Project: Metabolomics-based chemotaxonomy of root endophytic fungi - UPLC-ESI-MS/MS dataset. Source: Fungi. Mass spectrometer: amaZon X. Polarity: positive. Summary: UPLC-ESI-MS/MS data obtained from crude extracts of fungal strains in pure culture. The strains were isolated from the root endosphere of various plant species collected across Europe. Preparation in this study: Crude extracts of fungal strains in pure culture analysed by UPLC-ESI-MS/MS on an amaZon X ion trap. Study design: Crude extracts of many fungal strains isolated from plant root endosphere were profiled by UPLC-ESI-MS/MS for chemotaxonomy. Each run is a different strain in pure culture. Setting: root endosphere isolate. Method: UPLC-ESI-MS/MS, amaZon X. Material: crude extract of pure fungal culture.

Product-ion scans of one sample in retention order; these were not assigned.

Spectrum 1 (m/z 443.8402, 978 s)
427.2981  32
426.3109  11
425.2113  11
424.0988  11
401.2372  9
399.3326  10
385.3203  9
308.8162  23
308.1595  7
306.7938  25
271.0955  12
261.0612  100
258.9870  7
226.8828  15

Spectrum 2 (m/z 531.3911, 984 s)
515.4078  6
514.5732  12
513.4908  39
512.4697  100
511.4771  12
395.3240  6
362.8076  3
349.1513  7
282.2675  7
226.9154  4

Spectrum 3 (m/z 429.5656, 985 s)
411.3224  33
410.2514  30
387.2376  17
383.2555  20
362.7860  100
311.2114  52
309.1951  25
302.0973  18
301.1341  15
261.0852  48
226.8593  25
175.0652  17
165.0178  20
163.1116  21

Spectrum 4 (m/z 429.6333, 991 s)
419.7718  11
412.2987  16
411.2511  32
410.2533  20
392.2719  12
387.1193  21
371.1822  12
362.7965  100
361.8359  11
312.3859  16
311.2923  44
309.2795  17
261.0615  30
226.8806  44

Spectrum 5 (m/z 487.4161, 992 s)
485.2920  16
471.1774  14
469.2940  11
467.3372  19
453.2611  10
443.1843  12
441.2774  19
419.7513  18
413.2119  17
354.1784  10
352.7107  15
305.1067  100
303.2600  20
216.9364  12

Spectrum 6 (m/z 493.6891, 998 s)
475.2767  3
383.2566  3
382.2431  20
381.2580  100
269.1080  14

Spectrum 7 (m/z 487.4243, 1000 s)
485.3256  11
477.8125  13
471.2987  34
470.3568  17
469.3051  12
468.2296  13
467.3441  12
445.2094  15
317.0726  16
306.0868  13
305.1136  100
287.2279  14
261.0049  11
219.0548  13

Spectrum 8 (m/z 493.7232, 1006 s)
476.5332  3
475.3540  14
474.4225  3
462.2569  3
452.2881  5
382.2727  21
381.2603  100
311.1471  3
279.1912  4
269.1008  15
261.1379  5
243.1952  4

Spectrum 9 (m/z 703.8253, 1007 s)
686.4457  18
685.4915  13
682.4594  19
681.6761  25
667.1172  14
636.4247  15
577.2094  12
570.4658  14
569.3559  100
523.8970  14
445.4281  14
430.6821  21
419.1270  59
263.1529  36

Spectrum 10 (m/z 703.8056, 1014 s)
693.8860  30
676.4595  23
656.3051  26
650.2944  30
608.9905  27
583.6469  24
579.4606  45
570.4125  25
569.3106  100
503.3740  22
419.0957  44
381.1783  21
350.0218  21
313.2072  26

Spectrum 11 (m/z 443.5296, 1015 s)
427.1473  9
426.2895  15
425.2379  14
424.3191  17
423.1655  7
415.1178  9
401.2406  7
339.1468  7
308.7910  36
306.8611  32
261.0924  100
226.8196  22
221.1469  8
176.1782  15

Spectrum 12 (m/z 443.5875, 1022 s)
427.2187  21
425.1515  30
424.2253  13
382.0851  8
339.1222  15
308.8104  26
306.8195  44
301.2665  10
286.1169  8
261.0746  100
260.7101  12
238.8112  9
226.8731  19
219.1236  9

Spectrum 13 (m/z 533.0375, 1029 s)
531.4194  100
516.2321  14
515.2595  8
514.3233  6
504.5412  5
489.3672  6
485.7175  5
361.2934  5
349.1409  31
339.3857  15
252.0991  7
251.0568  37
243.0091  5
195.0278  49

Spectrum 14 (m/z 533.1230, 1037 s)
531.3362  100
515.4331  6
498.4593  5
482.3228  4
481.5316  5
408.9996  4
403.3008  4
361.2354  9
349.1184  38
303.3616  6
252.0611  8
251.0817  27
233.0711  4
195.0444  39

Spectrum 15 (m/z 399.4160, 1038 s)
392.3333  65
386.1469  42
383.3001  51
382.2784  67
381.1592  68
354.1002  62
330.2718  39
327.3073  70
314.1214  33
299.0482  40
296.3238  50
254.1645  68
236.0218  34
217.1102  100

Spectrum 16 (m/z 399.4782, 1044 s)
397.2942  22
382.2694  45
381.3030  30
380.3004  44
379.3040  22
342.3554  22
340.2655  39
328.3256  31
327.2862  59
325.0415  22
296.3185  30
287.1829  21
261.1119  22
217.0288  100

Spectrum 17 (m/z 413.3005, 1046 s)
395.2745  77
393.2402  48
341.4012  72
315.0007  64
302.1689  45
301.0789  67
299.0396  52
287.0464  95
273.0198  56
258.9890  100
255.0269  53
245.0249  94
232.9639  59
217.0359  63

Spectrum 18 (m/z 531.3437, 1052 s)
515.4767  33
514.5179  100
513.5221  12
512.5309  18
502.5154  6
282.3179  8
250.2913  3

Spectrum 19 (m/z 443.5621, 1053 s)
425.3335  21
414.2411  12
397.1636  18
374.7420  25
371.1786  17
339.1524  11
312.2355  12
308.7868  64
306.8423  80
295.0186  14
261.0891  100
257.1784  13
255.1292  11
226.9234  28

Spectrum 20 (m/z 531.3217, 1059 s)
515.5192  19
515.1972  4
514.5079  100
513.4774  12
512.4779  25
502.3711  4
485.2961  4
402.8293  4
362.9068  4
349.1479  15
282.2590  13
264.2234  4
251.0524  4
195.0070  4

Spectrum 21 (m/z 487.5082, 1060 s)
471.3153  20
469.2565  11
446.2577  12
431.2408  15
420.8479  18
413.1562  31
359.0958  15
341.1898  14
339.0085  12
335.7094  11
323.6780  11
305.1246  100
233.1866  14
149.1905  11

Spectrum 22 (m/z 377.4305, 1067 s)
308.8019  33
307.1874  16
297.1700  14
293.1744  100
283.1706  28
269.1708  14
254.2614  11
253.2038  17
252.0987  15
251.1750  32
237.2321  12
227.1119  11
211.2017  12
183.0621  14

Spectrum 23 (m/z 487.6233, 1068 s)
415.1640  58
414.1795  23
413.1435  72
371.1714  31
345.1498  42
344.6678  23
339.1713  39
337.1543  45
315.1501  26
305.1554  100
289.1459  21
275.0712  22
260.9902  22
233.0307  18

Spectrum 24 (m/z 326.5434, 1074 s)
324.9626  5
322.6518  5
311.0250  5
310.0847  4
304.9793  4
303.3774  4
302.8334  6
265.3201  4
255.0720  5
239.2535  4
234.9454  5
232.8678  8
187.1720  9
186.1709  100

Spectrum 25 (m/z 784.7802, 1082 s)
777.2540  24
776.8969  22
772.9046  61
765.5013  25
758.2655  24
753.7408  23
750.9954  35
739.6257  27
737.5472  50
673.3477  23
641.0843  21
504.3252  32
487.2723  70
413.1539  100

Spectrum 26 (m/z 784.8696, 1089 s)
782.3344  31
766.0319  39
765.5321  100
764.3951  40
760.3002  45
757.8035  31
740.9632  62
739.5173  31
722.4614  46
636.3718  32
502.3105  42
487.1413  58
413.1972  60
272.8893  37

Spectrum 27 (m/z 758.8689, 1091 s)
755.4723  65
748.5139  90
747.4658  57
740.4919  80
739.4073  52
738.4715  87
736.0485  51
733.3384  80
721.4843  94
717.3982  100
710.2392  67
601.4019  72
501.3408  56
324.3018  68

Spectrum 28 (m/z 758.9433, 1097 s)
756.9978  55
756.4855  45
739.5110  90
738.5627  63
735.5902  45
713.2737  65
711.4225  100
710.4213  46
707.1788  48
698.4030  50
629.5732  51
501.3562  77
430.0066  71
429.0277  54

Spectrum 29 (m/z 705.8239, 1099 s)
686.4689  67
685.4594  45
675.4028  49
673.7212  29
668.7817  34
663.4023  38
659.5379  39
651.6171  29
596.3317  29
564.5588  49
563.4951  100
517.5693  32
453.3601  27
410.0872  35

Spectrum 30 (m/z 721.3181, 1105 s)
702.3450  61
701.5908  100
701.0478  70
698.0906  80
692.4874  51
679.7586  52
675.3088  58
674.5017  98
661.0103  61
642.3184  50
624.9916  68
621.5268  78
619.4570  58
591.5024  59
